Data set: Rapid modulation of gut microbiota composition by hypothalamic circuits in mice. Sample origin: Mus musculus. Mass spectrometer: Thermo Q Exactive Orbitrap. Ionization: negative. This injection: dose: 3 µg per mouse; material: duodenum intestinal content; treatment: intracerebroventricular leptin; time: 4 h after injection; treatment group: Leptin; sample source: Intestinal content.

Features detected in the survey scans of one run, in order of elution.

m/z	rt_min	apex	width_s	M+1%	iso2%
321.0440	7.34	1.5e5	10	-	-
78.9167	7.34	1.4e5	13	-	-
300.0088	7.34	1.4e5	13	-	-
91.0145	7.34	1.3e5	49	-	-
218.9655	7.34	8.6e4	55	-	-
138.0321	7.34	7.7e4	23	-	-
117.0571	7.34	7.3e4	65	-	-
227.0235	7.34	5.8e4	29	-	-
90.9894	7.34	5.4e4	55	-	-
156.0677	7.34	5.3e4	36	-	-
204.0671	7.34	4.5e4	36	-	-
160.0418	7.34	3.6e4	19	-	-
635.1349	7.39	9.7e5	13	-	-
139.0034	7.39	3.5e5	26	-	-
90.9810	7.39	2.9e5	29	-	-
309.6428	7.39	2.7e5	10	-	-
139.0148	7.39	2.7e5	10	-	-
305.0466	7.39	2.3e5	13	-	-
87.0093	7.39	2.3e5	52	-	-
326.2087	7.39	2.2e5	10	-	-
79.9571	7.39	1.6e5	13	-	-
161.0467	7.39	1.3e5	36	-	-
532.1331	7.39	9.2e4	13	-	-
208.0657	7.39	9.2e4	19	-	-
121.0308	7.39	8.6e4	59	-	-
118.0061	7.39	7.2e4	45	-	-
221.0014	7.39	5.5e4	23	-	-
191.0110	7.39	5.4e4	26	-	-
173.0830	7.39	4.1e4	26	-	-
503.1776	7.44	7.9e5	13	23	-
786.5314	7.44	7.6e5	16	39	18
313.0236	7.44	6.1e5	16	-	-
277.1555	7.44	5.3e5	10	-	-
273.0284	7.44	5.2e5	16	-	-
236.9713	7.44	3.9e5	16	-	-
254.9817	7.44	3.8e5	16	-	-
140.0077	7.44	3.6e5	13	-	-
281.0170	7.44	2.8e5	13	-	-
152.9874	7.44	2.1e5	19	-	-
81.9650	7.44	1.7e5	13	-	-
349.0450	7.44	1.7e5	19	-	-
145.0631	7.44	1.1e5	16	-	-
221.8937	7.44	9.0e4	16	-	-
192.0677	7.44	5.6e4	29	-	-
283.0781	7.50	5.2e5	13	-	-
425.2769	7.50	4.1e5	19	-	-
220.0831	7.50	2.5e5	13	-	-
83.0256	7.50	1.7e5	39	-	-
122.0261	7.50	7.0e4	59	-	-
193.0724	7.50	6.8e4	16	-	-
126.0210	7.50	5.9e4	59	-	-
156.0063	7.50	5.5e4	29	-	-
118.0172	7.50	5.4e4	69	-	-
379.1065	7.50	5.2e4	13	-	-
213.0080	7.55	6.0e5	13	-	-
207.9947	7.55	3.9e5	16	-	-
71.0139	7.55	3.3e5	23	-	-
256.0594	7.55	2.5e5	13	-	-
360.1957	7.55	1.9e5	13	-	-
277.0651	7.55	1.6e5	16	-	-
155.8753	7.55	7.6e4	36	-	-
211.0830	7.55	7.2e4	13	-	-
524.2775	7.60	7.2e5	10	-	-
620.2939	7.60	2.7e5	16	-	-
421.1829	7.60	1.6e5	13	-	-
130.9312	7.60	1.3e5	59	-	-
222.9922	7.60	1.1e5	19	-	-
82.9465	7.60	5.8e4	32	-	-
595.2891	7.66	6.4e5	10	-	-
228.0003	7.66	6.2e5	19	-	-
498.2891	7.66	5.9e5	13	28	-
227.1406	7.66	4.5e5	16	-	-
166.9947	7.66	2.7e5	65	-	-
182.9828	7.66	2.6e5	36	-	-
182.9981	7.66	2.1e5	59	-	-
340.2245	7.66	2.0e5	13	-	-
413.2769	7.66	2.0e5	13	-	-
79.9571	7.66	1.7e5	23	-	-
121.0056	7.66	7.1e4	62	-	-
463.1504	7.66	7.0e4	13	-	-
232.9319	7.66	6.7e4	29	-	-
73.9708	7.66	6.6e4	59	-	-
263.0411	7.66	5.8e4	26	-	-
84.9437	7.66	3.7e4	13	-	-
134.8664	7.71	8.2e5	33	-	-
261.1276	7.71	7.1e5	13	-	-
136.8644	7.71	4.5e5	33	-	-
244.0464	7.71	2.3e5	16	-	-
461.7504	7.71	1.9e5	10	-	-
181.0376	7.71	1.7e5	20	-	-
239.0774	7.71	9.9e4	33	-	-
211.0290	7.71	8.4e4	29	-	-
127.0162	7.71	8.0e4	62	-	-
138.8614	7.71	6.7e4	13	-	-
130.0886	7.71	6.2e4	23	-	-
133.0101	7.71	6.1e4	33	-	-
84.9912	7.71	5.8e4	62	-	-
122.9771	7.71	5.4e4	26	-	-
71.0139	7.77	4.4e5	13	-	-
204.1248	7.77	4.0e5	13	-	-
174.9624	7.77	3.2e5	26	-	-
295.6091	7.77	2.5e5	20	-	-
276.0360	7.77	2.2e5	20	-	-
254.9510	7.77	2.1e5	16	-	-
175.0089	7.77	1.3e5	13	-	-
144.9930	7.77	9.1e4	52	-	-
279.0357	7.77	8.3e4	20	-	-
313.2381	7.77	6.1e4	23	-	-
168.9822	7.77	4.6e4	26	-	-
137.0004	7.77	4.5e4	33	-	-
90.9862	7.77	4.5e4	49	-	-
367.0521	7.82	7.5e5	20	12	-
302.9680	7.82	5.5e5	13	-	-
87.0094	7.82	5.0e5	13	-	-
304.9650	7.82	4.2e5	13	-	-
690.3193	7.82	3.3e5	13	-	-
113.0258	7.82	3.0e5	30	-	-
91.0278	7.82	2.6e5	65	-	-
321.0464	7.82	1.9e5	16	-	-
127.0051	7.82	1.3e5	20	-	-
336.9292	7.82	1.3e5	16	-	-
496.2740	7.82	9.2e4	20	-	-
467.2986	7.82	9.0e4	16	-	-
435.2753	7.82	7.3e4	49	-	-
153.0317	7.82	6.9e4	36	-	-
494.3613	7.88	6.4e5	10	-	-
283.0781	7.88	4.1e5	16	-	-
312.1931	7.88	2.8e5	13	-	-
220.0831	7.88	2.5e5	23	-	-
207.0516	7.88	2.5e5	78	-	-
287.6115	7.88	2.2e5	13	-	-
273.0201	7.88	1.3e5	36	-	-
253.0314	7.88	9.2e4	23	-	-
183.0052	7.88	8.5e4	33	-	-
206.0465	7.88	8.5e4	43	-	-
96.9611	7.88	7.6e4	55	-	-
124.0165	7.88	6.4e4	52	-	-
453.3029	7.88	5.7e4	29	-	-
281.2486	7.88	5.6e4	26	-	-
68.9958	7.93	6.3e5	16	-	-
399.2615	7.93	3.5e5	13	-	-
197.0131	7.93	3.0e5	36	-	-
82.9723	7.93	2.9e5	42	-	-
190.9293	7.93	2.9e5	46	-	-
245.9843	7.93	2.1e5	16	-	-
124.9563	7.93	1.6e5	26	-	-
248.0778	7.93	8.6e4	33	-	-
128.9609	7.93	5.4e4	36	-	-
287.0077	7.93	5.0e4	33	-	-
231.9319	7.99	7.2e5	16	-	-
149.0465	7.99	4.8e5	36	-	-
326.2086	7.99	2.8e5	17	-	-
140.9873	7.99	2.2e5	46	-	-
182.9983	7.99	2.0e5	20	-	-
192.0346	7.99	1.1e5	10	-	-
443.2874	7.99	1.0e5	20	-	-
217.0300	7.99	9.0e4	17	-	-
131.0726	7.99	8.5e4	65	-	-
132.0137	7.99	6.3e4	33	-	-
134.0507	7.99	2.5e4	30	-	-
182.9828	8.04	1.9e5	20	-	-
317.0515	8.04	6.9e4	10	-	-
413.2188	8.04	3.3e4	13	-	-
854.5952	8.10	8.9e5	13	51	15
155.0110	8.10	7.5e5	13	-	-
82.9614	8.10	4.7e5	13	-	-
471.2823	8.10	2.4e5	10	-	-
542.3186	8.10	1.8e5	13	-	-
125.9922	8.10	1.2e5	13	-	-
150.0241	8.15	5.6e5	13	-	-
411.2614	8.15	4.5e5	13	-	-
316.6326	8.15	8.7e4	20	-	-
385.2459	8.21	5.4e5	17	16	-
256.0940	8.21	3.9e5	10	-	-
348.1932	8.21	1.3e5	23	-	-
120.0137	8.21	7.5e4	20	-	-
812.5807	8.21	5.6e4	10	-	-
581.3676	8.21	4.6e4	13	-	-
179.0571	8.26	8.6e5	20	6	-
441.2719	8.26	5.6e5	13	22	-
346.1988	8.26	1.8e5	20	-	-
514.3240	8.26	1.4e5	13	-	-
455.2504	8.26	1.0e5	42	-	-
470.2985	8.26	8.8e4	23	-	-
431.2314	8.26	8.7e4	30	-	-
89.1766	8.26	8.6e4	13	-	-
143.0362	8.26	6.5e4	20	-	-
78.9862	8.26	3.9e4	13	-	-
428.1451	8.26	3.4e4	20	-	-
475.2563	8.32	4.0e5	13	-	-
629.3536	8.32	3.2e5	10	-	-
429.2181	8.32	2.1e5	10	-	-
378.2037	8.32	1.8e5	13	-	-
429.2722	8.32	1.4e5	23	32	-
406.1984	8.32	1.3e5	13	-	-
173.0960	8.32	7.5e4	17	-	-
293.1505	8.37	6.7e5	16	-	-
213.1251	8.37	5.7e5	16	-	-
332.1651	8.37	3.1e5	16	14	-
184.0755	8.43	4.9e5	13	-	-
